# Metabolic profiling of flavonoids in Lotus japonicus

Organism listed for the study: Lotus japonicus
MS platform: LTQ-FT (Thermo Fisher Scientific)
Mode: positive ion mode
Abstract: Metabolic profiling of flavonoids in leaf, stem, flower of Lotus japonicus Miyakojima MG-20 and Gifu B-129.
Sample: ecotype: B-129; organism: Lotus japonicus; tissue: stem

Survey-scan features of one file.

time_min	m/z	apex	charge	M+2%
13.53	378.035	5.9e4	-	-
13.53	609.268	1.7e4	-	-
13.54	379.037	5.1e4	-	-
13.55	376.038	5.9e4	-	-
13.58	266.232	2.3e4	-	-
13.63	1125.637	4.5e4	-	-
13.64	249.206	2.7e4	-	-
13.64	266.232	1.8e4	-	-
13.67	810.388	4.5e4	-	-
13.69	266.232	2.0e4	-	-
13.76	1140.610	5.6e4	-	-
13.76	610.272	3.9e4	-	-
13.80	249.206	3.0e4	-	-
13.88	249.206	3.1e4	-	-
13.91	266.232	2.5e4	-	-
13.93	377.041	2.9e4	-	-
13.94	249.206	2.9e4	-	-
13.94	666.245	2.3e4	-	-
13.95	207.157	7.7e4	-	-
13.96	379.036	2.5e4	-	-
14.00	270.155	2.1e4	-	-
14.00	266.232	2.0e4	-	-
14.03	434.202	5.2e4	1	-
14.03	378.035	3.9e4	-	-
14.06	610.271	4.3e4	-	-
14.07	379.037	1.6e4	-	-
14.08	830.292	2.2e4	-	-
14.09	1125.637	5.4e4	-	-
14.10	609.269	1.1e5	-	-
14.10	275.111	7.7e4	-	-
14.10	810.396	5.4e4	-	-
14.13	378.035	3.7e4	-	-
14.14	249.206	2.7e4	-	-
14.14	266.232	2.6e4	-	-
14.15	271.187	8.9e4	-	-
14.21	609.263	1.1e5	-	-
14.23	380.031	4.2e4	-	-
14.24	249.206	2.9e4	-	-
14.27	561.839	2.8e4	-	-
14.30	378.035	3.6e4	-	-
14.30	266.232	2.6e4	1	-
14.31	271.182	8.1e4	-	-
14.31	1139.600	8.0e4	-	-
14.36	266.232	2.4e4	-	-
14.39	378.035	3.3e4	-	-
14.41	266.232	2.2e4	-	-
14.42	1141.607	1.9e4	-	-
14.45	271.186	5.5e4	-	-
14.47	378.035	3.8e4	-	-
14.48	540.611	1.8e4	-	-
14.49	249.206	2.7e4	-	-
14.50	666.245	2.0e4	-	-
14.52	561.839	2.8e4	-	-
14.55	376.038	4.1e4	-	-
14.56	562.836	2.0e4	-	-
14.58	266.232	2.8e4	-	-
14.60	376.038	4.2e4	-	-
14.60	249.206	2.5e4	-	-
14.63	321.099	7.2e4	-	-
14.63	378.035	3.3e4	-	-
14.63	641.176	1.9e4	-	-
14.64	379.040	2.7e4	-	-
14.65	663.157	2.4e4	-	-
14.67	321.099	9.0e4	2	-
14.67	249.206	2.8e4	-	-
14.67	663.172	1.6e4	-	-
14.68	643.186	2.9e4	-	-
14.69	376.038	3.7e4	-	-
14.69	266.232	2.6e4	-	-
14.72	378.035	4.6e4	-	-
14.73	224.188	8.7e4	-	-
14.73	642.182	5.2e4	-	-
14.74	376.038	3.8e4	-	-
14.76	287.164	1.9e4	-	-
14.80	249.206	2.7e4	-	-
14.81	321.099	4.8e4	2	-
14.81	380.032	1.6e4	-	-
14.82	1139.606	9.9e4	-	-
14.83	378.035	3.8e4	-	-
14.86	641.174	7.5e4	-	-
14.86	810.387	5.1e4	-	-
14.88	249.206	2.8e4	-	-
14.89	643.183	2.3e4	-	-
14.91	266.232	2.8e4	-	-
14.91	321.099	2.7e4	-	-
14.94	376.038	3.8e4	-	-
14.95	1140.612	5.6e4	-	-
14.96	378.035	3.5e4	-	-
15.02	378.035	4.1e4	-	-
15.02	270.155	2.2e4	-	-
15.07	249.206	3.2e4	-	-
15.12	271.190	1.0e5	-	-
15.12	1139.586	8.0e4	-	-
15.14	249.206	2.9e4	-	-
15.17	376.038	4.6e4	-	-
15.17	266.232	2.5e4	1	-
15.18	1142.655	1.6e4	-	-
15.20	643.170	7.0e4	-	-
15.21	320.594	3.0e4	-	-
15.22	266.232	2.6e4	-	-
15.23	663.172	5.4e4	-	-
15.24	284.160	2.5e4	-	-
15.24	679.138	2.3e4	1	-
15.24	322.097	2.2e4	-	-
15.27	378.035	4.2e4	-	-
15.28	383.145	4.0e4	-	-
15.29	663.161	2.5e4	-	-
15.37	1139.607	6.0e4	-	-
15.37	380.031	3.0e4	-	-
15.43	1140.608	4.8e4	-	-
15.43	266.232	2.4e4	-	-
15.47	377.039	5.0e4	-	-
15.47	284.160	3.1e4	-	-
15.52	249.206	2.6e4	-	-
15.53	810.387	4.4e4	-	-
15.53	377.039	3.0e4	-	-
15.54	266.232	2.6e4	-	-
15.54	295.149	5.8e4	-	-
15.58	378.035	4.1e4	-	-
15.64	271.190	1.0e5	-	-
15.66	266.232	2.8e4	-	-
15.68	249.206	2.5e4	-	-
15.69	295.149	4.5e4	-	-
15.72	1101.655	1.6e4	-	-
15.74	376.038	3.9e4	-	-
15.74	249.206	2.6e4	-	-
15.74	798.287	1.9e4	-	-
15.77	266.232	2.4e4	-	-
15.82	405.251	2.1e4	-	-
15.88	376.038	3.7e4	-	-
15.88	295.150	1.6e4	-	-
15.90	336.311	1.7e4	-	-
15.91	1188.800	1.8e4	1	-
15.93	378.035	3.8e4	-	-
15.93	249.206	2.8e4	1	-
15.94	266.232	2.5e4	-	-
15.97	1140.608	4.0e4	1	-
15.99	376.038	3.8e4	-	-
16.05	376.038	3.7e4	-	-
16.07	249.206	2.9e4	-	-
16.08	1139.597	4.9e4	-	-
16.10	266.232	2.9e4	-	-
16.17	1140.600	3.3e4	-	-
16.21	378.035	4.3e4	-	-
16.22	540.946	2.5e4	-	-
16.22	249.206	3.0e4	-	-
16.26	1139.611	5.2e4	-	-
16.26	380.031	3.4e4	-	-
16.29	266.232	2.7e4	-	-
16.33	1140.601	4.4e4	-	-
16.33	249.206	2.7e4	-	-
16.35	378.035	4.1e4	-	-
16.38	249.206	2.9e4	-	-
16.39	250.211	4.5e4	-	-
16.40	376.038	4.4e4	-	-
16.43	249.206	3.1e4	-	-
16.46	378.035	3.7e4	-	-
16.47	266.232	2.8e4	-	-
16.49	517.200	1.6e4	-	-
16.50	286.070	4.1e4	-	-
16.50	611.288	2.2e4	-	-
16.52	249.206	3.1e4	-	-
16.55	811.919	2.0e4	-	-
16.59	270.096	7.1e4	-	-
16.61	1139.608	6.7e4	-	-
16.65	266.232	2.6e4	1	-
16.68	249.206	3.0e4	-	-
16.71	266.232	2.2e4	-	-
16.73	249.206	2.7e4	-	-
16.74	336.310	3.4e4	-	-
16.84	336.311	5.3e4	-	-
16.85	376.038	4.1e4	-	-
16.85	249.206	2.3e4	-	-
16.87	378.035	4.0e4	-	-
16.89	271.187	4.7e4	-	-
16.98	360.176	5.0e4	1	-
16.98	249.206	3.0e4	-	-
16.99	570.331	2.5e4	-	-
17.00	320.134	3.1e4	-	-
17.10	376.038	4.1e4	-	-
17.13	360.179	4.7e4	-	-
17.14	271.186	8.2e4	-	-
17.15	249.206	3.0e4	1	-
17.18	376.038	3.9e4	1	-
17.19	360.174	5.4e4	-	-
17.19	374.108	3.1e4	-	-
17.20	271.190	1.1e5	-	-
17.22	1139.605	5.3e4	1	-
17.27	364.124	2.5e4	-	-
17.30	1140.610	3.2e4	-	-
17.31	1141.691	1.9e4	-	-
17.32	266.232	3.4e4	-	-
17.33	380.030	4.4e4	-	-
17.34	376.038	4.2e4	-	-
17.34	249.206	3.3e4	-	-
17.43	249.206	2.9e4	-	-
17.44	570.325	2.7e4	-	-
17.45	1139.610	6.1e4	1	-
17.51	378.035	4.5e4	-	-
17.51	266.232	3.1e4	1	-
17.52	376.038	4.2e4	-	-
17.53	1103.658	1.7e4	-	-
17.55	249.206	3.0e4	-	-
17.58	1125.644	7.8e4	-	-
17.60	1119.685	2.2e4	-	-
17.60	376.038	4.0e4	-	-
17.61	379.038	2.0e4	-	-
17.62	266.232	2.9e4	-	-
17.70	378.035	4.1e4	-	-
17.71	249.206	3.1e4	1	-
17.71	266.232	2.7e4	-	-
17.82	266.232	2.9e4	-	-
17.83	1125.637	7.4e4	-	-
17.86	271.188	1.0e5	-	-
17.90	266.232	3.0e4	-	-
17.90	320.133	2.0e4	-	-
17.91	377.039	4.8e4	-	-
17.92	249.206	3.0e4	-	-
17.92	540.948	1.8e4	-	-
17.95	279.155	5.2e4	-	-
17.95	376.038	4.7e4	-	-
17.95	586.210	1.9e4	-	-
17.98	320.134	2.9e4	-	-
17.99	810.389	4.3e4	-	-
17.99	378.035	4.3e4	-	-
18.03	810.388	7.7e4	-	-
18.06	249.206	3.1e4	-	-
18.06	266.232	2.8e4	-	-
18.07	279.155	7.6e4	-	-
18.08	1140.608	4.1e4	-	-
18.10	249.206	2.5e4	-	-
18.17	266.232	3.1e4	-	-
18.19	282.093	8.0e4	-	-
18.20	376.038	4.4e4	-	-
18.20	277.139	3.7e4	-	-
18.21	249.206	3.2e4	-	-
18.28	249.206	3.1e4	-	-
18.28	266.232	2.9e4	-	-
18.29	417.150	2.3e4	-	-
18.32	249.206	2.6e4	1	-
18.34	266.232	2.8e4	-	-
18.36	1125.642	5.6e4	-	-
18.36	379.885	3.8e4	-	-
18.37	249.206	2.2e4	-	-
18.37	818.981	1.8e4	-	-
18.38	378.035	4.4e4	-	-
18.39	380.033	3.3e4	-	-
18.40	816.984	2.9e4	-	-
18.41	271.188	1.1e5	-	-
18.41	610.268	6.9e4	-	-
18.43	814.987	2.8e4	-	-
18.46	376.038	4.6e4	-	-
18.46	1101.655	1.7e4	-	-
18.49	249.206	3.2e4	-	-
18.51	266.232	3.0e4	-	-
18.54	249.206	2.8e4	-	-
18.62	249.206	2.8e4	-	-
18.64	439.192	9.6e4	-	-
18.64	444.147	4.1e4	1	-
18.64	460.121	2.1e4	-	-
18.64	561.832	1.7e4	-	-
18.67	266.232	3.3e4	-	-
18.68	249.206	3.2e4	1	-
18.71	378.035	4.4e4	-	-
18.71	440.195	1.7e4	-	-
18.76	266.232	2.7e4	-	-
18.81	378.035	3.8e4	-	-
18.81	249.206	3.3e4	1	-
18.90	298.068	4.0e4	-	-
18.93	376.038	4.6e4	-	-
18.93	378.035	4.5e4	-	-
18.93	249.206	2.8e4	-	-
18.95	278.142	4.3e4	-	-
18.98	519.218	5.9e4	-	-
19.00	536.245	8.6e4	1	-
19.00	667.744	8.4e4	2	-
19.00	538.693	5.8e4	-	-
19.00	546.178	4.8e4	-	-
19.00	557.174	3.0e4	-	-
19.00	550.175	2.2e4	-	-
19.01	282.095	1.1e5	-	-
19.01	530.705	2.0e4	-	-
19.02	546.678	9.1e4	-	-
19.03	266.232	2.8e4	-	-
19.04	271.187	6.8e4	-	-
19.04	572.131	1.7e4	-	-
19.04	378.035	4.7e4	-	-
19.04	609.268	2.0e4	-	-
19.07	1140.608	1.9e4	-	-
19.07	408.639	4.2e4	-	-
19.08	409.140	4.4e4	-	-
19.09	376.038	4.3e4	1	-
19.09	416.625	1.8e4	-	-
19.12	278.143	3.1e4	-	-
19.14	376.038	4.5e4	-	-
19.15	378.035	4.6e4	-	-
19.15	266.232	2.7e4	-	-
19.16	610.271	7.7e4	-	-
19.18	298.068	1.1e5	1	-
19.18	355.152	2.1e4	-	-
19.18	561.832	1.9e4	-	-
19.20	561.839	4.5e4	-	-
19.21	283.099	6.3e4	-	-
19.21	266.232	2.4e4	-	-
19.23	378.035	4.5e4	-	-
19.23	1120.728	3.3e4	-	-
19.29	551.351	2.4e4	-	-
19.32	271.188	8.2e4	-	-
19.34	1119.725	9.5e4	-	-
19.34	249.206	3.1e4	-	-
19.37	1101.654	1.6e4	-	-
19.39	266.232	3.1e4	-	-
19.40	376.038	4.9e4	-	-
19.42	1140.654	7.8e4	1	-
19.42	816.984	2.5e4	1	-
19.42	380.032	1.8e4	-	-
19.46	1126.686	3.9e4	-	-
19.46	376.038	4.4e4	1	-
19.50	266.232	3.0e4	-	-
19.50	814.986	2.4e4	-	-
19.57	378.035	4.6e4	-	-
19.57	502.250	1.7e4	-	-
19.59	376.038	4.7e4	-	-
19.60	603.170	2.2e4	-	-
19.62	269.346	1.7e4	-	-
19.64	552.172	2.5e4	-	-
19.64	270.600	2.5e4	-	-
19.64	572.130	2.0e4	-	-
19.64	867.212	1.8e4	-	-
19.64	1102.654	6.9e4	-	-
19.64	379.036	3.9e4	-	-
19.65	667.744	5.6e4	-	-
19.65	269.096	3.9e4	-	-
19.65	259.609	2.5e4	-	-
19.65	269.347	2.4e4	-	-
19.65	797.297	1.7e4	-	-
19.67	283.098	3.4e4	-	-
19.67	261.116	2.7e4	-	-
19.67	659.756	2.4e4	-	-
19.67	552.674	1.9e4	-	-
19.68	547.181	2.4e4	-	-
19.70	539.195	7.5e4	-	-
19.70	550.175	7.4e4	-	-
19.70	283.098	4.2e4	-	-
19.70	660.750	2.3e4	-	-
19.71	551.678	1.0e5	-	-
19.71	259.609	3.8e4	-	-
19.73	409.141	3.2e4	-	-
19.73	249.206	2.4e4	-	-
19.73	547.677	2.3e4	-	-
19.74	400.648	1.1e5	-	-
19.74	416.625	6.1e4	2	-
19.74	270.600	3.0e4	-	-
19.74	423.169	2.6e4	-	-
19.74	421.621	2.2e4	-	-
19.74	609.114	1.9e4	-	-
19.74	811.918	1.8e4	-	-
19.76	542.203	9.3e4	-	-
19.76	541.191	5.5e4	-	-
19.76	668.246	3.5e4	-	-
19.76	268.122	1.6e4	-	-
19.77	380.034	4.9e4	-	-
19.77	420.622	3.7e4	-	-
19.77	279.143	1.8e4	-	-
19.79	531.197	2.3e4	-	-
19.80	545.674	3.1e4	-	-
19.82	408.639	6.7e4	-	-
19.83	551.173	4.6e4	-	-
19.83	557.174	4.3e4	-	-
19.83	547.181	2.2e4	-	-
19.85	378.035	4.3e4	-	-
19.85	675.731	2.8e4	-	-
19.85	563.182	2.1e4	-	-
19.86	266.232	1.8e4	-	-
19.86	422.620	1.7e4	-	-
19.86	539.696	1.6e4	-	-
19.88	249.206	2.6e4	-	-
19.89	551.353	7.2e4	-	-
19.90	611.287	2.4e4	-	-
19.91	378.035	5.8e4	-	-
19.91	603.171	2.1e4	-	-
19.93	550.679	8.5e4	-	-
19.93	1140.614	3.9e4	-	-
19.95	266.232	2.6e4	-	-
19.95	609.268	1.7e4	-	-
19.95	380.032	1.6e4	-	-
19.97	278.143	3.7e4	-	-
19.98	379.040	5.3e4	-	-
20.00	355.148	4.1e4	-	-
20.03	271.189	1.0e5	-	-
20.03	570.337	2.2e4	-	-
20.03	249.206	2.9e4	1	-
20.03	278.143	1.7e4	-	-
20.07	540.608	4.6e4	-	-
20.09	261.115	7.7e4	-	-
20.11	378.035	5.7e4	-	-
20.13	380.032	1.6e4	-	-
20.14	376.038	5.2e4	-	-
20.16	249.206	3.2e4	-	-
20.17	282.095	1.9e4	-	-
